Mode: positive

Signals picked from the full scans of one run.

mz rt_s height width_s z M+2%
830.110 317 4.1e1 3 - -
1530.151 317 7.0e1 3 - -
494.875 317 5.2e1 3 - -
525.090 317 5.0e1 4 - -
592.014 318 6.4e1 4 - -
1007.148 318 4.6e1 2 - -
1499.212 318 1.9e1 2 - -
1041.068 318 3.2e1 3 - -
588.035 319 8.0e1 4 - -
355.074 319 1.7e1 3 - -
591.037 319 1.3e1 5 - -
847.156 320 3.1e1 3 - -
521.206 321 1.7e1 4 - -
195.135 321 6.0e1 2 - -
149.134 321 3.4e1 3 - -
993.177 321 2.2e1 4 - -
158.005 322 3.3e1 8 - -
266.055 322 2.5e1 3 - -
128.953 322 4.1e1 9 - -
130.014 322 2.0e1 4 - -
520.202 323 6.1e1 4 - -
521.195 323 1.9e1 7 - -
815.134 323 5.1e1 6 - -
115.969 323 1.4e1 6 - -
835.202 324 7.1e1 3 - -
836.184 324 3.1e1 4 - -
684.138 326 4.8e1 4 - -
102.019 326 1.5e1 6 - -
771.166 326 4.1e1 5 - -
520.196 327 4.6e1 4 - -
186.953 327 3.2e1 10 - -
141.962 327 3.8e1 11 - -
685.126 328 5.7e1 3 - -
491.087 328 6.3e1 5 - -
741.148 328 3.7e1 4 - -
283.140 328 1.9e1 5 - -
186.958 329 2.8e1 5 - -
175.145 329 4.2e1 3 - -
110.022 330 1.6e1 14 - -
773.180 331 5.4e1 3 - -
130.009 331 2.1e1 20 - -
609.237 331 1.6e1 4 - -
736.156 332 4.8e1 3 - -
649.215 332 2.6e1 3 - -
671.155 332 5.4e1 3 - -
760.144 332 4.6e1 4 - -
514.115 332 2.5e1 4 - -
141.962 333 4.2e1 5 - -
716.135 333 3.9e1 3 - -
169.973 333 1.3e1 11 - -
111.989 333 1.7e1 11 - -
557.123 334 6.4e1 3 - -
635.230 334 2.2e1 4 - -
595.246 334 5.4e1 3 - -
717.138 334 2.1e1 4 - -
102.019 334 1.6e1 11 - -
114.976 334 1.6e1 4 - -
130.969 335 5.8e1 37 - -
115.967 336 1.6e1 10 - -
158.006 337 3.2e1 3 - -
741.167 337 2.3e1 4 - -
599.256 338 7.6e1 3 1 -
745.151 338 1.5e1 4 - -
141.965 339 3.4e1 4 - -
771.174 340 6.0e1 4 - -
766.224 340 1.9e1 4 - -
743.176 341 3.2e1 8 - -
100.510 341 1.4e1 7 - -
285.163 341 1.8e1 4 - -
774.203 343 4.3e1 5 - -
580.093 343 3.1e1 4 1 -
768.240 343 1.9e1 4 - -
390.174 343 1.5e1 3 - -
711.140 343 4.2e1 3 - -
671.148 343 2.2e1 3 - -
788.056 343 1.6e1 3 - -
115.969 343 1.6e1 16 - -
128.954 344 5.1e1 33 - -
186.952 344 3.6e1 11 - -
154.990 344 1.4e1 5 - -
130.009 345 1.6e1 5 - -
182.975 347 1.7e1 4 - -
130.011 348 1.5e1 10 - -
719.159 350 3.5e1 3 - -
177.051 350 1.7e1 5 - -
556.115 350 1.7e1 4 - -
493.103 351 2.1e1 3 - -
141.961 351 3.4e1 21 - -
113.968 352 6.3e1 68 - -
186.958 353 2.7e1 2 - -
139.040 354 7.3e1 4 - -
121.030 354 3.4e1 3 - -
112.014 354 1.6e1 6 - -
237.949 354 4.4e1 5 - -
689.148 355 4.7e1 3 - -
100.512 355 1.3e1 10 - -
527.119 356 3.6e1 2 - -
341.122 356 3.0e1 2 - -
1027.087 356 2.0e1 6 - -
115.964 357 1.4e1 6 - -
186.954 357 2.9e1 10 - -
158.003 358 3.6e1 23 - -
745.138 358 2.9e1 3 - -
801.162 359 1.9e1 5 - -
102.018 360 1.9e1 22 - -
169.981 360 1.7e1 4 - -
128.955 362 4.2e1 4 - -
169.972 362 1.5e1 6 - -
631.124 363 4.5e1 4 - -
469.082 363 4.3e1 3 - -
775.149 363 6.0e1 4 - -
130.970 363 5.7e1 65 - -
761.144 364 2.3e1 5 - -
111.985 364 2.2e1 5 - -
331.065 365 4.9e1 4 - -
158.003 365 3.8e1 8 - -
527.119 365 3.5e1 3 - -
671.146 366 6.4e1 5 - -
672.160 366 2.4e1 4 - -
629.079 368 3.0e1 5 - -
186.955 369 4.1e1 14 - -
669.136 369 2.4e1 5 - -
112.021 370 2.6e1 13 - -
169.972 371 1.7e1 3 - -
110.022 372 1.8e1 13 - -
659.150 373 5.5e1 4 - -
130.009 373 2.0e1 6 - -
112.016 374 2.4e1 4 - -
182.977 374 1.6e1 3 - -
510.106 376 1.3e1 4 - -
113.967 376 6.2e1 6 - -
599.131 377 2.0e1 3 - -
690.155 377 5.1e1 4 - -
169.975 377 1.4e1 5 - -
714.227 378 3.7e1 4 - -
415.151 378 2.1e1 3 - -
128.952 379 4.8e1 7 - -
161.132 379 3.9e1 4 - -
399.176 379 7.8e1 3 - -
179.142 379 7.2e1 4 1 -
613.117 379 5.0e1 5 - -
683.306 379 2.3e1 3 - -
807.286 379 1.8e1 4 - -
209.150 379 1.6e1 5 - -
158.003 380 3.5e1 3 - -
257.220 380 2.9e1 4 - -
130.012 380 2.2e1 11 - -
670.126 381 2.4e1 4 - -
669.137 381 6.3e1 5 - -
515.085 381 1.8e1 5 - -
442.236 382 3.1e1 2 - -
778.170 383 5.6e1 4 - -
177.055 383 3.9e1 4 - -
418.048 383 2.0e1 4 - -
809.126 383 1.4e1 3 - -
1581.286 384 3.4e1 4 - -
547.250 384 6.3e1 4 - -
810.207 384 6.0e1 4 1 -
1580.315 384 5.8e1 3 - -
115.969 384 1.5e1 8 - -
1579.284 385 7.2e1 4 - -
817.125 385 5.1e1 4 - -
417.052 385 2.2e1 3 - -
281.213 385 3.7e1 4 - -
272.090 385 2.0e1 4 - -
299.224 385 2.0e1 3 - -
102.016 385 1.6e1 5 - -
605.244 385 1.5e1 5 - -
141.961 386 3.5e1 9 - -
669.135 387 3.2e1 4 - -
731.155 388 1.6e1 4 - -
729.141 388 7.4e1 4 - -
405.092 388 2.9e1 3 - -
166.088 388 2.6e1 3 - -
419.075 389 7.1e1 4 - -
154.989 391 1.6e1 4 - -
158.001 391 3.9e1 13 - -
139.990 391 1.5e1 5 - -
699.129 392 3.5e1 5 - -
111.987 393 2.7e1 29 - -
169.975 393 1.8e1 7 - -
699.145 394 3.2e1 3 - -
110.021 395 2.1e1 6 - -
128.952 396 4.4e1 13 - -
549.260 397 4.6e1 5 - -
271.190 397 2.3e1 3 - -
800.215 397 2.0e1 5 - -
115.971 397 1.6e1 6 - -
315.220 398 4.2e1 3 - -
567.278 399 2.5e1 4 1 -
169.981 399 1.5e1 3 - -
112.020 400 2.5e1 28 - -
115.967 401 1.7e1 4 - -
158.003 402 3.1e1 5 - -
130.008 402 1.8e1 5 - -
102.019 402 1.8e1 3 - -
110.025 403 1.8e1 5 - -
130.970 404 6.5e1 72 - -
130.015 404 2.1e1 6 - -
110.020 405 1.6e1 7 - -
